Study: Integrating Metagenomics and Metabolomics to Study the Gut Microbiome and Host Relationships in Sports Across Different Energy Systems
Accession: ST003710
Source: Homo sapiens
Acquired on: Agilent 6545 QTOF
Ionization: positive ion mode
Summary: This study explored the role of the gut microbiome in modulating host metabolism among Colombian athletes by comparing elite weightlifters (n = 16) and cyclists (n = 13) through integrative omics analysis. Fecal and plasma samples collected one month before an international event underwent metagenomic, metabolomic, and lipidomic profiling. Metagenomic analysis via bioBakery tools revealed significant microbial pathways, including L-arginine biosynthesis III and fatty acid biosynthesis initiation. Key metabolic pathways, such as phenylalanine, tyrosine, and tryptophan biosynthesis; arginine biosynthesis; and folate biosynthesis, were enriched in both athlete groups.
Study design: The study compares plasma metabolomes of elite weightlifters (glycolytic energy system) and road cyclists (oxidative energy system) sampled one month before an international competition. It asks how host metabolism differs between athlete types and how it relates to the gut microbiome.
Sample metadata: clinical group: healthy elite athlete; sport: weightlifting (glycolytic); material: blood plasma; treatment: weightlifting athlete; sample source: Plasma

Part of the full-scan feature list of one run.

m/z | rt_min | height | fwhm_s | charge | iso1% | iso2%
556.443 | 13.66 | 6.7e3 | 5 | 1 | 36 | -
574.265 | 13.66 | 2.4e3 | 13 | - | - | -
604.442 | 13.66 | 2.1e3 | 8 | - | - | -
560.416 | 13.66 | 1.5e3 | 13 | - | - | -
922.463 | 13.66 | 1.5e3 | 25 | - | - | -
337.168 | 13.66 | 1.3e3 | 29 | - | - | -
532.374 | 13.67 | 4.5e3 | 6 | 1 | 38 | -
788.666 | 13.67 | 2.3e3 | 33 | - | - | -
672.490 | 13.67 | 1.5e3 | 26 | - | - | -
866.497 | 13.67 | 1.4e3 | 22 | - | - | -
512.416 | 13.69 | 8.0e3 | 7 | 1 | 42 | -
580.416 | 13.69 | 2.5e3 | 5 | 2 | 69 | -
132.102 | 13.69 | 2.0e3 | 32 | - | - | -
736.521 | 13.69 | 1.9e3 | 28 | - | - | -
479.334 | 13.69 | 1.9e3 | 63 | - | - | -
122.054 | 13.69 | 1.2e3 | 14 | - | - | -
129.019 | 13.71 | 3.5e3 | 5 | - | - | -
558.404 | 13.71 | 3.5e3 | 8 | 2 | 67 | -
561.413 | 13.71 | 3.4e3 | 4 | - | - | -
530.357 | 13.71 | 2.7e3 | 6 | - | - | -
139.003 | 13.71 | 2.6e3 | 5 | - | - | -
104.107 | 13.71 | 2.0e3 | 10 | - | - | -
81.070 | 13.71 | 1.3e3 | 8 | - | - | -
425.216 | 13.72 | 4.6e3 | 4 | - | - | -
399.326 | 13.72 | 4.1e3 | 5 | - | - | -
451.364 | 13.72 | 3.4e3 | 5 | - | - | -
185.081 | 13.72 | 2.6e3 | 7 | - | - | -
481.374 | 13.72 | 1.6e3 | 7 | - | - | -
807.627 | 13.72 | 1.4e3 | 29 | - | - | -
361.221 | 13.72 | 1.3e3 | 15 | - | - | -
481.351 | 13.74 | 7.8e3 | 4 | - | - | -
325.181 | 13.74 | 7.1e3 | 5 | 1 | 21 | -
319.300 | 13.74 | 4.4e3 | 8 | - | - | -
386.382 | 13.74 | 2.4e3 | 15 | - | - | -
339.272 | 13.74 | 2.2e3 | 13 | - | - | -
380.317 | 13.74 | 2.1e3 | 14 | - | - | -
117.935 | 13.74 | 1.3e3 | 26 | - | - | -
424.365 | 13.76 | 4.8e3 | 6 | 1 | 38 | -
479.371 | 13.76 | 4.7e3 | 4 | - | - | -
407.337 | 13.76 | 4.3e3 | 7 | - | - | -
536.392 | 13.76 | 4.3e3 | 7 | 2 | 69 | -
746.593 | 13.76 | 3.3e3 | 9 | - | - | -
485.382 | 13.76 | 1.5e3 | 20 | - | - | -
363.311 | 13.77 | 8.6e3 | 5 | 1 | 22 | -
538.387 | 13.77 | 5.9e3 | 6 | 1 | 38 | -
568.459 | 13.77 | 2.6e3 | 7 | - | - | -
205.122 | 13.77 | 1.9e3 | 4 | - | - | -
828.553 | 13.77 | 1.4e3 | 19 | - | - | -
341.267 | 13.77 | 1.3e3 | 5 | - | - | -
118.097 | 13.77 | 1.3e3 | 19 | - | - | -
764.524 | 13.77 | 1.2e3 | 14 | - | - | -
386.233 | 13.79 | 5.6e3 | 4 | - | - | -
297.241 | 13.79 | 2.5e3 | 9 | - | - | -
718.574 | 13.79 | 2.0e3 | 14 | - | - | -
385.293 | 13.79 | 1.7e3 | 9 | - | - | -
445.331 | 13.79 | 1.7e3 | 19 | - | - | -
380.338 | 13.79 | 1.5e3 | 6 | - | - | -
222.113 | 13.79 | 1.5e3 | 14 | - | - | -
338.376 | 13.79 | 1.3e3 | 20 | - | - | -
838.552 | 13.79 | 1.3e3 | 10 | - | - | -
514.377 | 13.82 | 2.7e3 | 6 | 2 | 72 | -
449.362 | 13.82 | 2.5e3 | 18 | - | - | -
781.612 | 13.82 | 2.2e3 | 10 | - | - | -
503.334 | 13.82 | 2.0e3 | 16 | - | - | -
820.619 | 13.82 | 1.8e3 | 35 | - | - | -
122.054 | 13.82 | 1.6e3 | 20 | - | - | -
546.353 | 13.82 | 1.5e3 | 8 | - | - | -
503.377 | 13.82 | 1.3e3 | 13 | - | - | -
796.526 | 13.84 | 3.4e3 | 49 | - | - | -
107.049 | 13.84 | 3.1e3 | 10 | - | - | -
489.356 | 13.84 | 2.0e3 | 21 | - | - | -
826.549 | 13.84 | 1.4e3 | 14 | - | - | -
771.572 | 13.84 | 1.4e3 | 6 | - | - | -
456.406 | 13.86 | 8.8e3 | 4 | 1 | 31 | -
281.248 | 13.86 | 6.0e3 | 7 | - | - | -
492.363 | 13.86 | 2.8e3 | 7 | - | - | -
794.525 | 13.86 | 2.0e3 | 12 | - | - | -
277.217 | 13.86 | 1.9e3 | 16 | - | - | -
98.972 | 13.86 | 1.8e3 | 23 | - | - | -
298.364 | 13.86 | 1.6e3 | 8 | - | - | -
253.253 | 13.86 | 1.5e3 | 9 | - | - | -
461.325 | 13.86 | 1.5e3 | 17 | - | - | -
585.375 | 13.86 | 1.4e3 | 44 | - | - | -
388.395 | 13.87 | 5.9e3 | 5 | - | - | -
507.366 | 13.87 | 4.6e3 | 10 | - | - | -
465.358 | 13.87 | 4.4e3 | 14 | 1 | 34 | -
909.511 | 13.87 | 2.1e3 | 37 | - | - | -
502.328 | 13.87 | 1.8e3 | 21 | - | - | -
421.331 | 13.87 | 1.6e3 | 6 | - | - | -
799.539 | 13.87 | 1.6e3 | 38 | - | - | -
299.259 | 13.87 | 1.5e3 | 18 | - | - | -
62.929 | 13.87 | 1.2e3 | 22 | - | - | -
300.290 | 13.89 | 5.7e3 | 4 | - | - | -
507.272 | 13.89 | 4.6e3 | 6 | - | - | -
406.330 | 13.89 | 2.2e3 | 42 | - | - | -
171.102 | 13.89 | 1.4e3 | 4 | - | - | -
924.486 | 13.89 | 1.3e3 | 12 | - | - | -
71.086 | 13.89 | 1.3e3 | 13 | - | - | -
717.556 | 13.91 | 3.2e3 | 41 | - | - | -
781.595 | 13.91 | 2.7e3 | 20 | - | - | -
788.670 | 13.91 | 2.5e3 | 19 | - | - | -
750.500 | 13.91 | 2.2e3 | 9 | 1 | 62 | -
921.456 | 13.91 | 1.9e3 | 44 | - | - | -
346.009 | 13.91 | 1.6e3 | 54 | - | - | -
485.324 | 13.91 | 1.6e3 | 16 | - | - | -
467.373 | 13.91 | 1.5e3 | 8 | - | - | -
121.073 | 13.91 | 1.5e3 | 43 | - | - | -
597.509 | 13.91 | 1.4e3 | 10 | - | - | -
441.298 | 13.91 | 1.3e3 | 17 | - | - | -
798.627 | 13.92 | 2.0e3 | 29 | - | - | -
448.349 | 13.92 | 1.7e3 | 6 | - | - | -
864.504 | 13.92 | 1.6e3 | 9 | - | - | -
531.365 | 13.94 | 3.4e3 | 5 | - | - | -
797.587 | 13.94 | 1.9e3 | 19 | - | - | -
814.569 | 13.94 | 1.4e3 | 9 | - | - | -
536.408 | 13.96 | 3.7e3 | 7 | 1 | 43 | -
931.497 | 13.96 | 1.4e3 | 39 | - | - | -
100.957 | 13.97 | 6.7e3 | 141 | - | - | -
479.372 | 13.97 | 4.9e3 | 4 | - | - | -
628.375 | 13.97 | 2.0e3 | 40 | - | - | -
706.474 | 13.97 | 1.9e3 | 10 | - | - | -
797.529 | 13.97 | 1.8e3 | 46 | - | - | -
491.374 | 13.97 | 1.5e3 | 12 | - | - | -
802.537 | 13.97 | 1.5e3 | 8 | - | - | -
896.451 | 13.97 | 1.4e3 | 43 | - | - | -
789.667 | 13.97 | 1.3e3 | 12 | - | - | -
847.542 | 13.97 | 1.3e3 | 17 | - | - | -
590.453 | 13.97 | 1.2e3 | 8 | - | - | -
905.482 | 13.99 | 5.1e3 | 32 | - | - | -
732.607 | 13.99 | 3.6e3 | 26 | - | - | -
463.342 | 13.99 | 1.7e3 | 46 | - | - | -
798.596 | 13.99 | 1.5e3 | 24 | - | - | -
910.515 | 13.99 | 1.4e3 | 38 | - | - | -
839.636 | 13.99 | 1.4e3 | 14 | - | - | -
890.498 | 13.99 | 1.3e3 | 13 | - | - | -
865.521 | 13.99 | 1.3e3 | 10 | - | - | -
570.460 | 13.99 | 1.3e3 | 10 | - | - | -
820.526 | 14.00 | 5.5e3 | 48 | - | - | -
428.338 | 14.00 | 3.6e3 | 9 | - | - | -
392.315 | 14.00 | 1.6e3 | 9 | - | - | -
115.964 | 14.00 | 1.5e3 | 50 | - | - | -
731.542 | 14.00 | 1.5e3 | 58 | - | - | -
125.000 | 14.00 | 1.4e3 | 14 | - | - | -
450.320 | 14.02 | 4.2e3 | 4 | - | - | -
386.400 | 14.02 | 2.1e3 | 6 | - | - | -
501.395 | 14.02 | 1.3e3 | 4 | - | - | -
96.938 | 14.02 | 1.3e3 | 20 | - | - | -
429.337 | 14.04 | 1.7e3 | 30 | - | - | -
370.332 | 14.04 | 1.7e3 | 4 | - | - | -
888.522 | 14.04 | 1.7e3 | 56 | - | - | -
560.369 | 14.04 | 1.3e3 | 5 | - | - | -
195.122 | 14.04 | 1.3e3 | 14 | - | - | -
586.374 | 14.05 | 7.5e3 | 5 | - | - | -
129.091 | 14.05 | 7.1e3 | 5 | - | - | -
109.065 | 14.05 | 6.8e3 | 5 | - | - | -
107.086 | 14.05 | 6.1e3 | 5 | - | - | -
169.087 | 14.05 | 5.7e3 | 3 | - | - | -
135.081 | 14.05 | 4.9e3 | 5 | - | - | -
77.039 | 14.05 | 4.6e3 | 7 | - | - | -
194.118 | 14.05 | 4.4e3 | 66 | - | - | -
57.071 | 14.05 | 4.2e3 | 5 | - | - | -
123.081 | 14.05 | 3.5e3 | 5 | - | - | -
117.070 | 14.05 | 3.3e3 | 5 | - | - | -
251.128 | 14.05 | 3.1e3 | 4 | - | - | -
544.363 | 14.05 | 3.0e3 | 5 | - | - | -
662.448 | 14.05 | 2.9e3 | 7 | - | - | -
99.044 | 14.05 | 2.5e3 | 4 | - | - | -
120.057 | 14.05 | 2.4e3 | 5 | - | - | -
102.092 | 14.05 | 2.4e3 | 6 | - | - | -
91.054 | 14.05 | 2.4e3 | 4 | - | - | -
625.395 | 14.05 | 2.3e3 | 5 | - | - | -
543.344 | 14.05 | 2.2e3 | 5 | - | - | -
143.107 | 14.05 | 1.9e3 | 6 | - | - | -
97.065 | 14.05 | 1.8e3 | 9 | - | - | -
74.938 | 14.05 | 1.6e3 | 60 | - | - | -
273.186 | 14.05 | 1.6e3 | 4 | - | - | -
117.091 | 14.05 | 1.5e3 | 12 | - | - | -
103.054 | 14.07 | 7.9e3 | 5 | - | - | -
99.081 | 14.07 | 4.4e3 | 6 | - | - | -
587.215 | 14.07 | 4.1e3 | 4 | - | - | -
141.091 | 14.07 | 3.9e3 | 4 | - | - | -
117.055 | 14.07 | 3.6e3 | 4 | - | - | -
93.070 | 14.07 | 1.9e3 | 7 | - | - | -
55.054 | 14.07 | 1.8e3 | 11 | - | - | -
150.113 | 14.07 | 1.6e3 | 10 | - | - | -
141.114 | 14.09 | 1.7e3 | 20 | - | - | -
297.083 | 14.10 | 7.3e3 | 3 | - | - | -
746.566 | 14.10 | 4.0e3 | 11 | 1 | 66 | -
97.102 | 14.10 | 1.5e3 | 16 | - | - | -
304.319 | 14.10 | 1.2e3 | 21 | - | - | -
449.363 | 14.12 | 5.4e3 | 5 | - | - | -
431.353 | 14.12 | 3.2e3 | 7 | - | - | -
415.322 | 14.12 | 3.0e3 | 4 | - | - | -
618.422 | 14.12 | 2.3e3 | 8 | - | - | -
490.359 | 14.12 | 2.0e3 | 6 | - | - | -
862.503 | 14.12 | 1.9e3 | 51 | - | - | -
549.411 | 14.12 | 1.4e3 | 6 | - | - | -
431.392 | 14.12 | 1.3e3 | 8 | - | - | -
702.537 | 14.14 | 3.9e3 | 9 | 1 | 57 | -
283.263 | 14.14 | 1.9e3 | 48 | - | - | -
448.350 | 14.14 | 1.3e3 | 10 | - | - | -
478.330 | 14.15 | 4.0e3 | 87 | - | - | -
299.258 | 14.15 | 3.3e3 | 4 | - | - | -
344.262 | 14.17 | 4.4e3 | 7 | - | - | -
84.946 | 14.17 | 2.3e3 | 121 | - | - | -
121.064 | 14.19 | 5.5e3 | 7 | - | - | -
658.510 | 14.19 | 4.5e3 | 9 | 1 | 40 | -
251.047 | 14.19 | 4.1e3 | 4 | - | - | -
864.491 | 14.19 | 1.9e3 | 13 | - | - | -
389.342 | 14.20 | 8.8e3 | 4 | - | - | -
297.083 | 14.20 | 8.3e3 | 4 | 1 | 30 | -
371.102 | 14.20 | 8.1e3 | 4 | - | - | -
465.356 | 14.20 | 7.3e3 | 6 | 1 | 26 | -
225.043 | 14.20 | 6.8e3 | 5 | - | - | -
77.941 | 14.20 | 5.5e3 | 116 | - | - | -
425.364 | 14.20 | 3.8e3 | 5 | - | - | -
207.033 | 14.20 | 3.2e3 | 9 | - | - | -
224.064 | 14.20 | 2.9e3 | 4 | - | - | -
355.070 | 14.20 | 2.7e3 | 11 | - | - | -
747.607 | 14.20 | 2.4e3 | 17 | - | - | -
429.089 | 14.20 | 2.3e3 | 8 | - | - | -
485.352 | 14.20 | 2.3e3 | 13 | - | - | -
574.396 | 14.20 | 2.2e3 | 8 | - | - | -
575.395 | 14.20 | 2.1e3 | 13 | - | - | -
473.326 | 14.20 | 1.7e3 | 11 | - | - | -
863.508 | 14.20 | 1.4e3 | 43 | - | - | -
222.113 | 14.20 | 1.4e3 | 23 | - | - | -
866.496 | 14.20 | 1.3e3 | 10 | - | - | -
501.395 | 14.22 | 8.1e3 | 4 | - | - | -
279.232 | 14.22 | 7.1e3 | 5 | 1 | 26 | -
541.387 | 14.22 | 4.6e3 | 4 | - | - | -
519.405 | 14.22 | 2.3e3 | 4 | - | - | -
352.356 | 14.22 | 2.2e3 | 8 | - | - | -
277.216 | 14.22 | 2.2e3 | 5 | - | - | -
123.117 | 14.22 | 2.1e3 | 23 | - | - | -
521.422 | 14.22 | 2.1e3 | 6 | - | - | -
307.300 | 14.22 | 2.1e3 | 6 | - | - | -
725.529 | 14.22 | 1.4e3 | 7 | - | - | -
81.070 | 14.22 | 1.3e3 | 6 | - | - | -
794.512 | 14.22 | 1.2e3 | 8 | - | - | -
887.498 | 14.22 | 1.2e3 | 9 | - | - | -
614.484 | 14.24 | 4.8e3 | 9 | 1 | 37 | -
754.572 | 14.24 | 4.0e3 | 11 | 1 | 52 | -
352.339 | 14.24 | 3.7e3 | 9 | - | - | -
805.615 | 14.24 | 2.6e3 | 11 | - | - | -
102.091 | 14.24 | 1.9e3 | 12 | - | - | -
524.453 | 14.24 | 1.8e3 | 11 | - | - | -
764.523 | 14.24 | 1.5e3 | 9 | - | - | -
814.567 | 14.24 | 1.4e3 | 12 | - | - | -
585.373 | 14.24 | 1.3e3 | 15 | - | - | -
944.467 | 14.24 | 1.3e3 | 15 | - | - | -
400.249 | 14.25 | 5.6e3 | 4 | - | - | -
205.123 | 14.25 | 2.8e3 | 7 | - | - | -
797.588 | 14.25 | 2.7e3 | 11 | - | - | -
530.369 | 14.25 | 1.8e3 | 8 | - | - | -
249.185 | 14.25 | 1.6e3 | 9 | - | - | -
121.073 | 14.25 | 1.5e3 | 7 | - | - | -
874.467 | 14.25 | 1.3e3 | 7 | - | - | -
524.395 | 14.25 | 1.2e3 | 9 | - | - | -
787.661 | 14.27 | 7.0e3 | 8 | 1 | 46 | -
314.270 | 14.27 | 3.5e3 | 6 | - | - | -
531.365 | 14.27 | 2.3e3 | 11 | - | - | -
433.369 | 14.27 | 1.9e3 | 10 | - | - | -
629.453 | 14.27 | 1.6e3 | 18 | - | - | -
570.458 | 14.29 | 5.6e3 | 8 | 1 | 32 | 41
263.237 | 14.29 | 2.9e3 | 14 | - | - | -
848.594 | 14.29 | 2.9e3 | 5 | 1 | 60 | -
479.372 | 14.29 | 2.6e3 | 4 | - | - | -
728.587 | 14.29 | 2.4e3 | 40 | - | - | -
132.102 | 14.29 | 2.3e3 | 13 | - | - | -
71.940 | 14.29 | 1.5e3 | 35 | - | - | -
726.557 | 14.29 | 1.4e3 | 14 | 1 | 74 | -
902.483 | 14.29 | 1.2e3 | 14 | - | - | -
799.596 | 14.29 | 1.2e3 | 8 | - | - | -
387.311 | 14.30 | 5.5e3 | 5 | - | - | -
403.358 | 14.30 | 3.8e3 | 6 | - | - | -
907.495 | 14.30 | 2.2e3 | 71 | - | - | -
235.206 | 14.30 | 1.9e3 | 4 | - | - | -
383.205 | 14.30 | 1.8e3 | 36 | - | - | -
579.498 | 14.30 | 1.8e3 | 50 | - | - | -
878.484 | 14.30 | 1.5e3 | 10 | - | - | -
349.296 | 14.30 | 1.4e3 | 16 | - | - | -
415.358 | 14.30 | 1.2e3 | 4 | - | - | -
313.275 | 14.32 | 3.1e3 | 4 | - | - | -
326.305 | 14.32 | 2.5e3 | 5 | - | - | -
399.251 | 14.32 | 2.3e3 | 15 | - | - | -
597.508 | 14.32 | 1.4e3 | 5 | - | - | -
337.168 | 14.32 | 1.4e3 | 9 | - | - | -
407.337 | 14.32 | 1.3e3 | 10 | - | - | -
526.432 | 14.33 | 5.0e3 | 8 | 1 | 34 | -
798.627 | 14.33 | 2.2e3 | 8 | - | - | -
486.344 | 14.33 | 1.8e3 | 4 | - | - | -
102.955 | 14.33 | 1.8e3 | 29 | - | - | -
118.967 | 14.33 | 1.7e3 | 45 | - | - | -
946.469 | 14.33 | 1.3e3 | 17 | - | - | -
888.532 | 14.33 | 1.3e3 | 9 | - | - | -
568.429 | 14.35 | 7.1e3 | 19 | 1 | 52 | -
428.335 | 14.35 | 2.8e3 | 4 | - | - | -
921.456 | 14.35 | 2.0e3 | 55 | - | - | -
93.956 | 14.35 | 1.8e3 | 29 | - | - | -
429.339 | 14.35 | 1.8e3 | 5 | - | - | -
309.205 | 14.35 | 1.6e3 | 9 | - | - | -
283.175 | 14.35 | 1.4e3 | 8 | - | - | -
753.575 | 14.35 | 1.3e3 | 8 | - | - | -
410.348 | 14.35 | 1.2e3 | 13 | - | - | -
482.406 | 14.37 | 5.2e3 | 9 | - | - | -
450.320 | 14.37 | 3.0e3 | 7 | - | - | -
587.512 | 14.37 | 2.3e3 | 22 | - | - | -
562.424 | 14.37 | 2.0e3 | 9 | 1 | 45 | -
417.338 | 14.37 | 1.5e3 | 9 | - | - | -
393.321 | 14.37 | 1.5e3 | 4 | - | - | -
158.154 | 14.37 | 1.4e3 | 18 | - | - | -
879.470 | 14.37 | 1.4e3 | 21 | - | - | -
475.341 | 14.38 | 3.8e3 | 7 | - | - | -
239.149 | 14.38 | 2.2e3 | 14 | - | - | -
114.091 | 14.38 | 2.0e3 | 36 | - | - | -
141.114 | 14.38 | 1.5e3 | 7 | - | - | -
627.537 | 14.38 | 1.4e3 | 8 | - | - | -
880.525 | 14.38 | 1.4e3 | 8 | - | - | -
850.564 | 14.38 | 1.3e3 | 16 | - | - | -
507.272 | 14.40 | 4.7e3 | 6 | - | - | -
337.201 | 14.40 | 4.3e3 | 5 | - | - | -
57.935 | 14.40 | 3.8e3 | 146 | - | - | -
438.380 | 14.40 | 2.9e3 | 9 | - | - | -
461.326 | 14.40 | 2.6e3 | 6 | - | - | -
115.964 | 14.40 | 1.8e3 | 43 | - | - | -
822.597 | 14.40 | 1.8e3 | 17 | - | - | -
829.555 | 14.40 | 1.8e3 | 7 | - | - | -
823.640 | 14.40 | 1.7e3 | 18 | 1 | 77 | -
523.245 | 14.40 | 1.6e3 | 4 | - | - | -
924.484 | 14.40 | 1.6e3 | 33 | - | - | -
425.365 | 14.40 | 1.5e3 | 16 | - | - | -
702.542 | 14.40 | 1.4e3 | 11 | - | - | -
813.549 | 14.40 | 1.4e3 | 10 | - | - | -
562.488 | 14.40 | 1.3e3 | 4 | - | - | -
764.597 | 14.40 | 1.3e3 | 8 | - | - | -
795.519 | 14.40 | 1.2e3 | 6 | - | - | -
781.616 | 14.42 | 3.3e3 | 23 | - | - | -
195.123 | 14.42 | 2.7e3 | 13 | - | - | -
778.568 | 14.42 | 2.6e3 | 8 | - | - | -
747.597 | 14.42 | 2.1e3 | 8 | - | - | -
505.349 | 14.42 | 1.7e3 | 39 | - | - | -
754.621 | 14.42 | 1.6e3 | 7 | - | - | -
611.366 | 14.42 | 1.4e3 | 25 | - | - | -
776.566 | 14.42 | 1.4e3 | 19 | - | - | -
728.557 | 14.42 | 1.4e3 | 10 | - | - | -
779.598 | 14.42 | 1.2e3 | 4 | - | - | -
489.356 | 14.43 | 8.5e3 | 6 | 1 | 36 | -
467.374 | 14.43 | 6.2e3 | 6 | - | - | -
449.363 | 14.43 | 4.6e3 | 6 | 1 | 30 | -
431.353 | 14.43 | 2.7e3 | 6 | - | - | -
59.050 | 14.43 | 2.0e3 | 39 | - | - | -
568.475 | 14.43 | 2.0e3 | 26 | - | - | -
177.112 | 14.43 | 1.7e3 | 41 | - | - | -
658.513 | 14.43 | 1.6e3 | 4 | - | - | -
751.547 | 14.43 | 1.3e3 | 14 | - | - | -
587.457 | 14.43 | 1.2e3 | 8 | - | - | -
121.028 | 14.45 | 7.0e3 | 5 | - | - | -
296.128 | 14.45 | 5.5e3 | 4 | - | - | -
436.189 | 14.45 | 5.1e3 | 4 | - | - | -
121.040 | 14.45 | 3.2e3 | 7 | - | - | -
587.424 | 14.45 | 2.3e3 | 11 | - | - | -
513.356 | 14.45 | 1.9e3 | 10 | - | - | -
755.602 | 14.45 | 1.7e3 | 20 | - | - | -
854.464 | 14.45 | 1.7e3 | 26 | - | - | -
865.491 | 14.45 | 1.4e3 | 13 | - | - | -
904.479 | 14.47 | 7.1e3 | 59 | - | - | -
355.070 | 14.47 | 5.4e3 | 4 | - | - | -
547.521 | 14.47 | 5.2e3 | 17 | 1 | 42 | -
400.416 | 14.47 | 2.3e3 | 4 | - | - | -
118.967 | 14.47 | 2.1e3 | 18 | - | - | -
864.499 | 14.47 | 1.8e3 | 18 | - | - | -
395.222 | 14.48 | 2.4e3 | 4 | - | - | -
363.310 | 14.48 | 1.2e3 | 12 | - | - | -
716.518 | 14.50 | 7.2e3 | 5 | 1 | 37 | -
889.527 | 14.50 | 2.0e3 | 70 | - | - | -
102.091 | 14.50 | 1.8e3 | 18 | - | - | -
861.500 | 14.50 | 1.8e3 | 64 | - | - | -
607.443 | 14.50 | 1.5e3 | 12 | - | - | -
184.098 | 14.50 | 1.2e3 | 12 | - | - | -
281.248 | 14.52 | 5.3e3 | 7 | - | - | -
85.942 | 14.52 | 4.6e3 | 114 | - | - | -
884.498 | 14.52 | 3.9e3 | 90 | - | - | -
890.518 | 14.52 | 2.2e3 | 41 | - | - | -
57.070 | 14.52 | 2.1e3 | 9 | - | - | -
153.127 | 14.52 | 1.8e3 | 4 | - | - | -
338.378 | 14.52 | 1.8e3 | 23 | - | - | -
587.926 | 14.52 | 1.4e3 | 8 | - | - | -
864.514 | 14.52 | 1.4e3 | 8 | - | - | -
533.383 | 14.53 | 4.2e3 | 6 | - | - | -
447.347 | 14.53 | 4.1e3 | 41 | - | - | -
565.411 | 14.53 | 3.2e3 | 10 | 2 | 67 | -
263.238 | 14.53 | 2.4e3 | 10 | - | - | -
463.340 | 14.53 | 2.0e3 | 29 | - | - | -
413.306 | 14.53 | 1.8e3 | 13 | - | - | -
441.358 | 14.53 | 1.7e3 | 4 | - | - | -
866.497 | 14.53 | 1.6e3 | 37 | - | - | -
468.388 | 14.53 | 1.5e3 | 7 | - | - | -
121.072 | 14.53 | 1.3e3 | 6 | - | - | -
493.350 | 14.55 | 3.2e3 | 4 | - | - | -
